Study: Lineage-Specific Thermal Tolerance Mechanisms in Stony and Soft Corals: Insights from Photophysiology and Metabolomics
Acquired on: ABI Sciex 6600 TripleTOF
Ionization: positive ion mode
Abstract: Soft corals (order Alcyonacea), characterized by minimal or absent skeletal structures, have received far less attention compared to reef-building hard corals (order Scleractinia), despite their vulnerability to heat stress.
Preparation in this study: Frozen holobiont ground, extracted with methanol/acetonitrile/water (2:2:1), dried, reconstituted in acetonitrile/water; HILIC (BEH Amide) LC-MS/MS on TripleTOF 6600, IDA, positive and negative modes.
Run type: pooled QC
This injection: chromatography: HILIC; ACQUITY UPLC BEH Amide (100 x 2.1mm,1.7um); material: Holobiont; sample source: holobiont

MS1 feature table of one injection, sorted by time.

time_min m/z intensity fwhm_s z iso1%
0.38 430.101 1.4e7 3 - -
0.38 928.319 1.3e7 3 - -
0.38 622.236 9.8e6 4 - -
0.38 423.187 9.7e6 3 - -
0.38 509.188 8.5e6 3 - -
0.38 414.127 7.9e6 3 - -
0.38 443.177 7.2e6 3 - -
0.38 364.114 5.9e6 4 - -
0.38 1014.357 4.6e6 5 1 58
0.38 376.161 4.5e6 5 - -
0.38 378.129 4.4e6 5 - -
0.38 525.138 4.4e6 3 - -
0.38 416.086 4.3e6 3 - -
0.38 490.194 4.0e6 3 - -
0.38 604.215 3.7e6 3 - -
0.38 434.168 3.6e6 3 - -
0.38 1000.340 3.5e6 3 - -
0.38 427.182 3.3e6 3 - -
0.38 346.103 3.2e6 3 - -
0.38 896.331 3.0e6 6 - -
0.38 689.279 2.8e6 3 - -
0.39 914.304 1.5e7 4 1 52
0.39 1028.373 1.1e7 4 1 49
0.39 875.293 1.0e7 5 - -
0.39 680.259 8.7e6 5 - -
0.39 1042.389 6.5e6 4 1 62
0.39 381.140 4.9e6 4 - -
0.39 422.156 4.6e6 4 - -
0.39 674.238 3.8e6 5 - -
0.39 900.287 3.2e6 3 - -
0.39 613.214 2.8e6 3 - -
0.39 569.185 2.7e6 4 - -
0.39 741.273 2.1e6 4 - -
0.39 935.345 2.1e6 3 - -
0.39 751.367 1.7e6 3 - -
0.39 858.320 1.3e6 3 - -
0.40 889.309 1.6e7 5 1 51
0.40 506.177 1.4e7 5 - -
0.40 668.221 9.5e6 3 - -
0.40 780.257 5.8e6 3 1 46
0.40 757.267 5.7e6 5 1 37
0.40 532.168 4.9e6 5 - -
0.40 843.304 4.2e6 7 1 32
0.40 570.123 4.0e6 3 - -
0.40 606.241 3.3e6 5 - -
0.40 682.220 3.0e6 3 - -
0.40 675.263 2.4e6 3 - -
0.40 585.160 2.2e6 5 - -
0.40 696.236 2.1e6 3 - -
0.40 460.112 2.0e6 4 - -
0.40 877.303 1.7e6 3 - -
0.40 740.239 1.5e6 8 - -
0.40 811.290 1.3e6 3 - -
0.41 616.225 1.4e7 3 - -
0.41 425.167 1.1e7 4 - -
0.41 499.123 9.0e6 3 1 22
0.41 465.150 8.7e6 3 - -
0.41 483.149 8.4e6 5 1 29
0.41 554.150 8.3e6 3 - -
0.41 775.241 6.9e6 5 1 34
0.41 478.146 6.5e6 3 - -
0.41 497.188 6.3e6 4 - -
0.41 618.205 5.8e6 4 - -
0.41 641.222 5.1e6 5 - -
0.41 511.205 5.1e6 5 1 34
0.41 464.178 4.7e6 3 - -
0.41 657.225 3.8e6 3 - -
0.41 610.199 3.8e6 3 - -
0.41 640.189 3.5e6 5 - -
0.41 515.139 3.2e6 3 - -
0.41 701.252 3.1e6 5 - -
0.41 798.354 3.1e6 3 - -
0.41 703.296 2.9e6 6 1 49
0.41 721.267 2.8e6 3 - -
0.41 687.236 2.8e6 3 - -
0.41 643.208 2.8e6 3 - -
0.41 418.123 2.2e6 5 - -
0.41 72.581 1.9e6 5 - -
0.41 708.243 1.8e6 3 - -
0.42 621.204 1.3e7 4 1 26
0.42 410.130 1.1e7 3 - -
0.42 605.209 1.0e7 5 1 31
0.42 514.167 9.8e6 3 - -
0.42 399.151 8.8e6 3 - -
0.42 481.193 8.2e6 4 - -
0.42 516.173 7.7e6 5 - -
0.42 746.252 6.6e6 5 1 38
0.42 522.138 6.0e6 3 - -
0.42 649.209 5.9e6 4 - -
0.42 736.229 4.8e6 3 - -
0.42 602.210 4.7e6 3 - -
0.42 445.076 4.6e6 3 - -
0.42 894.326 4.6e6 4 - -
0.42 732.235 3.8e6 5 - -
0.42 657.350 3.7e6 5 - -
0.42 282.072 3.6e6 3 - -
0.42 739.355 3.6e6 4 - -
0.42 406.160 3.5e6 3 - -
0.42 709.267 3.2e6 3 - -
0.42 500.187 3.1e6 3 - -
0.42 723.360 3.0e6 5 - -
0.42 718.219 2.9e6 3 - -
0.42 453.162 2.8e6 5 - -
0.42 486.172 2.7e6 4 - -
0.42 279.098 2.6e6 4 - -
0.42 467.177 2.6e6 3 - -
0.42 483.209 2.6e6 5 - -
0.42 723.270 2.5e6 5 - -
0.42 385.041 2.2e6 3 - -
0.42 86.475 2.2e6 3 - -
0.42 408.140 1.9e6 5 - -
0.42 791.350 1.9e6 4 - -
0.42 745.274 1.8e6 4 - -
0.44 543.170 1.5e7 3 - -
0.44 522.219 1.5e7 3 - -
0.44 540.193 9.4e6 3 - -
0.44 489.163 8.5e6 3 - -
0.44 493.159 8.3e6 6 - -
0.44 584.221 7.3e6 3 - -
0.44 429.162 7.1e6 3 - -
0.44 787.278 6.7e6 4 - -
0.44 543.229 6.6e6 4 - -
0.44 532.302 6.4e6 2 - -
0.44 730.258 6.2e6 5 - -
0.44 529.166 4.8e6 3 - -
0.44 561.183 4.7e6 3 - -
0.44 773.260 4.4e6 3 - -
0.44 88.033 3.2e6 3 - -
0.44 369.067 3.0e6 5 - -
0.44 801.295 2.9e6 4 - -
0.44 725.215 2.7e6 3 - -
0.44 591.194 2.3e6 6 - -
0.44 365.134 2.2e6 5 - -
0.44 761.267 2.0e6 5 - -
0.44 686.236 1.9e6 5 - -
0.45 676.246 1.4e7 5 1 29
0.45 494.178 7.7e6 3 - -
0.45 619.225 7.2e6 4 1 33
0.45 477.198 5.4e6 5 - -
0.45 748.305 4.3e6 3 - -
0.45 652.323 4.0e6 3 - -
0.45 496.281 3.1e6 5 - -
0.45 650.307 3.1e6 3 - -
0.45 716.242 2.8e6 3 - -
0.45 475.146 2.4e6 3 - -
0.45 614.216 2.0e6 5 - -
0.45 478.270 1.7e6 3 - -
0.45 74.138 1.7e6 4 - -
0.45 71.024 1.6e6 3 - -
0.45 293.077 1.3e6 4 - -
0.46 648.214 1.2e7 3 - -
0.46 577.223 7.2e6 7 - -
0.46 480.161 6.0e6 3 - -
0.46 407.120 4.4e6 5 - -
0.46 437.131 4.2e6 3 - -
0.46 214.071 4.2e6 4 - -
0.46 873.312 4.1e6 6 - -
0.46 744.274 3.5e6 7 - -
0.46 857.320 3.5e6 7 - -
0.46 527.198 3.3e6 6 - -
0.46 228.087 3.2e6 3 - -
0.46 1158.436 3.1e6 3 - -
0.46 721.305 3.1e6 5 - -
0.46 598.225 2.9e6 3 - -
0.46 736.268 2.2e6 7 - -
0.47 482.177 1.4e7 4 1 22
0.47 397.172 1.4e7 3 1 23
0.47 382.124 9.0e6 3 - -
0.47 525.146 8.1e6 3 - -
0.47 589.214 7.4e6 3 1 30
0.47 1072.399 6.6e6 3 1 61
0.47 529.214 6.1e6 4 1 31
0.47 623.219 6.0e6 4 - -
0.47 769.276 5.1e6 4 - -
0.47 426.151 4.8e6 7 - -
0.47 1086.415 4.6e6 3 1 58
0.47 580.302 4.1e6 3 - -
0.47 436.135 3.4e6 3 - -
0.47 607.189 2.9e6 5 - -
0.47 615.339 2.1e6 4 - -
0.47 598.312 2.0e6 3 - -
0.47 404.109 1.4e6 7 - -
0.48 690.261 1.4e7 4 - -
0.48 832.338 1.4e7 2 1 41
0.48 876.314 1.3e7 3 - -
0.48 751.267 1.2e7 3 1 48
0.48 587.196 1.1e7 4 1 32
0.48 748.266 9.5e6 5 1 38
0.48 603.170 8.4e6 3 - -
0.48 596.257 7.9e6 3 - -
0.48 831.305 7.1e6 3 - -
0.48 552.230 6.0e6 4 - -
0.48 817.288 5.4e6 3 - -
0.48 92.925 4.3e6 3 - -
0.48 1001.362 4.2e6 3 - -
0.48 418.161 4.0e6 3 - -
0.48 704.242 3.5e6 6 - -
0.48 1015.375 3.3e6 3 - -
0.48 527.287 3.2e6 5 - -
0.48 942.337 2.8e6 3 - -
0.48 536.276 2.6e6 6 - -
0.49 429.373 1.4e7 3 - -
0.49 519.172 1.4e7 2 - -
0.49 1033.388 1.1e7 3 1 65
0.49 706.257 9.8e6 3 - -
0.49 692.239 3.7e6 3 - -
0.50 440.166 1.4e7 5 - -
0.50 1172.452 9.0e6 3 - -
0.50 869.418 3.7e6 5 - -
0.50 855.403 2.3e6 4 - -
0.51 892.343 1.1e7 3 - -
0.51 591.230 5.8e6 3 - -
0.52 576.216 1.5e7 3 - -
0.52 644.354 1.5e7 3 - -
0.52 670.281 1.4e7 3 - -
0.52 536.206 8.1e6 6 - -
0.52 737.288 7.9e6 2 - -
0.52 358.103 6.3e6 7 - -
0.52 730.361 5.0e6 3 - -
0.53 676.332 1.4e7 3 1 40
0.53 618.327 1.2e7 3 1 36
0.53 76.252 1.1e7 3 - -
0.53 579.306 9.8e6 4 - -
0.53 74.695 9.4e6 4 - -
0.53 501.296 6.9e6 3 - -
0.53 597.317 5.1e6 3 - -
0.53 402.130 3.9e6 3 - -
0.53 592.190 3.6e6 4 - -
0.53 624.239 3.2e6 3 - -
0.54 464.167 9.4e6 8 - -
0.54 505.291 8.3e6 5 - -
0.54 266.085 7.3e6 3 - -
0.54 338.123 6.7e6 5 - -
0.54 282.097 6.2e6 6 - -
0.54 278.086 5.4e6 3 - -
0.54 324.108 4.6e6 5 - -
0.56 572.209 1.5e7 5 - -
0.56 759.369 1.2e7 3 - -
0.56 410.232 1.1e7 5 - -
0.56 428.243 8.7e6 4 - -
0.56 299.124 7.6e6 3 - -
0.56 739.303 7.2e6 3 - -
0.56 685.334 6.1e6 3 - -
0.56 582.230 5.8e6 7 - -
0.56 418.124 3.2e6 5 - -
0.57 725.288 1.4e7 3 - -
0.57 649.240 1.3e7 4 - -
0.57 628.271 1.2e7 3 - -
0.57 185.044 1.1e7 5 - -
0.57 524.264 9.9e6 3 - -
0.57 538.204 9.0e6 4 - -
0.57 544.290 8.8e6 6 - -
0.57 568.214 8.6e6 3 - -
0.57 185.081 8.5e6 3 - -
0.57 626.255 7.9e6 3 - -
0.57 302.124 4.8e6 5 - -
0.57 514.203 4.3e6 3 - -
0.57 171.117 3.7e6 3 - -
0.58 273.097 1.4e7 3 - -
0.58 361.139 1.3e7 3 - -
0.58 279.174 1.1e7 3 - -
0.58 198.040 1.1e7 7 - -
0.58 282.279 1.1e7 3 - -
0.58 584.245 9.9e6 4 - -
0.58 171.065 8.6e6 4 - -
0.58 225.164 8.0e6 9 - -
0.58 514.292 8.0e6 2 - -
0.58 582.407 7.3e6 3 - -
0.58 510.172 6.3e6 4 - -
0.58 441.186 6.2e6 3 - -
0.58 169.101 6.0e6 3 - -
0.58 466.182 5.9e6 11 - -
0.58 245.102 5.3e6 3 - -
0.58 157.050 5.0e6 3 - -
0.58 253.195 4.6e6 4 - -
0.58 155.086 3.7e6 8 - -
0.59 459.197 1.5e7 3 - -
0.59 377.134 1.4e7 4 - -
0.59 244.082 1.3e7 3 - -
0.59 152.034 1.2e7 5 - -
0.59 198.076 1.2e7 9 - -
0.59 299.201 1.2e7 7 - -
0.59 216.087 1.1e7 3 - -
0.59 143.082 7.9e6 5 - -
0.59 156.066 7.2e6 3 - -
0.59 694.242 7.1e6 4 - -
0.59 170.045 6.1e6 8 - -
0.59 663.253 4.4e6 5 - -
0.59 124.039 4.4e6 6 - -
0.59 96.044 4.0e6 3 - -
0.60 194.045 1.4e7 8 - -
0.60 312.106 1.4e7 10 - -
0.60 214.071 9.6e6 4 - -
0.60 471.198 9.3e6 3 - -
0.60 769.278 8.3e6 3 - -
0.60 326.122 8.2e6 5 - -
0.60 269.226 7.2e6 4 - -
0.60 170.081 4.8e6 4 - -
0.60 274.128 4.3e6 3 - -
0.60 512.264 4.1e6 3 - -
0.61 448.171 1.4e7 3 - -
0.61 425.342 1.3e7 3 - -
0.61 578.174 9.2e6 3 - -
0.61 119.086 7.0e6 7 - -
0.61 200.092 6.4e6 6 - -
0.61 549.250 5.7e6 3 - -
0.62 434.156 1.4e7 3 - -
0.62 245.056 1.4e7 4 - -
0.62 321.108 1.4e7 4 - -
0.62 251.066 1.3e7 4 - -
0.62 402.187 1.2e7 3 - -
0.62 364.150 9.5e6 8 - -
0.62 105.070 5.7e6 7 - -
0.62 297.108 4.1e6 4 - -
0.63 396.140 1.4e7 5 - -
0.63 459.210 1.3e7 3 - -
0.63 249.087 1.3e7 5 - -
0.63 219.040 1.3e7 5 - -
0.63 166.013 1.2e7 6 - -
0.63 173.035 1.0e7 6 - -
0.63 217.061 9.1e6 5 - -
0.63 191.045 6.5e6 3 - -
0.63 221.056 6.0e6 5 - -
0.63 203.081 4.3e6 3 - -
0.64 350.135 1.6e7 4 - -
0.64 355.114 1.5e7 5 - -
0.64 414.151 1.5e7 3 - -
0.64 187.014 1.5e7 5 - -
0.64 203.045 1.4e7 3 - -
0.64 175.050 1.4e7 4 - -
0.64 231.040 1.3e7 3 - -
0.64 291.061 1.3e7 3 - -
0.64 261.087 1.3e7 3 - -
0.64 281.113 1.3e7 4 - -
0.64 263.103 1.2e7 3 - -
0.64 293.077 1.2e7 3 - -
0.64 468.162 1.1e7 7 - -
0.64 525.219 1.0e7 6 - -
0.64 205.061 9.9e6 6 - -
0.64 201.029 8.6e6 4 - -
0.64 471.161 8.6e6 4 - -
0.64 443.166 7.4e6 9 - -
0.64 249.051 6.9e6 3 - -
0.64 459.161 5.4e6 5 - -
0.64 201.164 5.4e6 8 - -
0.66 482.177 1.5e7 3 - -
0.66 404.166 1.5e7 3 - -
0.66 512.188 1.4e7 3 - -
0.66 411.311 1.4e7 3 - -
0.66 718.531 1.4e7 2 - -
0.66 395.315 1.4e7 3 - -
0.66 528.259 1.2e7 3 - -
0.66 126.055 1.2e7 3 - -
0.66 359.258 1.2e7 3 - -
0.66 487.156 1.2e7 4 - -
0.66 387.139 1.2e7 4 - -
0.66 167.045 1.1e7 4 - -
0.66 429.150 1.1e7 3 - -
0.66 593.276 1.1e7 3 - -
0.66 478.348 1.0e7 2 - -
0.66 193.061 8.9e6 3 - -
0.66 195.076 8.9e6 4 - -
0.66 599.228 8.8e6 6 - -
0.66 424.316 8.4e6 5 - -
0.66 500.361 8.1e6 4 - -
0.66 370.161 8.1e6 3 - -
0.66 475.342 7.1e6 3 - -
0.66 496.193 6.9e6 9 - -
0.66 239.103 6.4e6 3 - -
0.66 436.135 6.4e6 5 - -
0.66 357.129 6.2e6 4 - -
0.66 450.151 6.1e6 10 - -
0.66 159.117 6.1e6 3 - -
0.66 399.140 6.1e6 3 - -
0.66 223.108 5.7e6 3 - -
0.66 173.133 5.5e6 7 - -
0.66 393.127 5.4e6 7 - -
0.66 203.179 5.4e6 12 - -
0.66 122.024 5.3e6 9 - -
0.66 301.216 5.1e6 12 - -
0.66 285.221 5.0e6 14 - -
0.66 157.101 4.7e6 3 - -
0.66 91.054 4.6e6 9 - -
0.66 183.117 4.0e6 11 - -
0.67 179.045 7.2e6 5 - -
0.67 762.557 7.1e6 3 - -
0.67 522.375 7.0e6 4 - -
0.67 181.061 5.7e6 5 - -
0.67 590.427 4.9e6 5 - -
0.68 510.208 8.5e6 8 - -
0.68 225.087 7.3e6 5 - -
0.68 652.255 5.5e6 13 - -
0.68 653.306 5.1e6 7 - -
0.68 675.272 4.2e6 5 - -
0.69 374.363 1.2e7 7 1 27
0.69 572.504 1.2e7 3 1 51
0.69 734.557 7.3e6 4 - -
0.69 558.488 5.2e6 3 - -
0.69 524.224 4.4e6 9 - -
0.69 451.170 4.3e6 9 - -
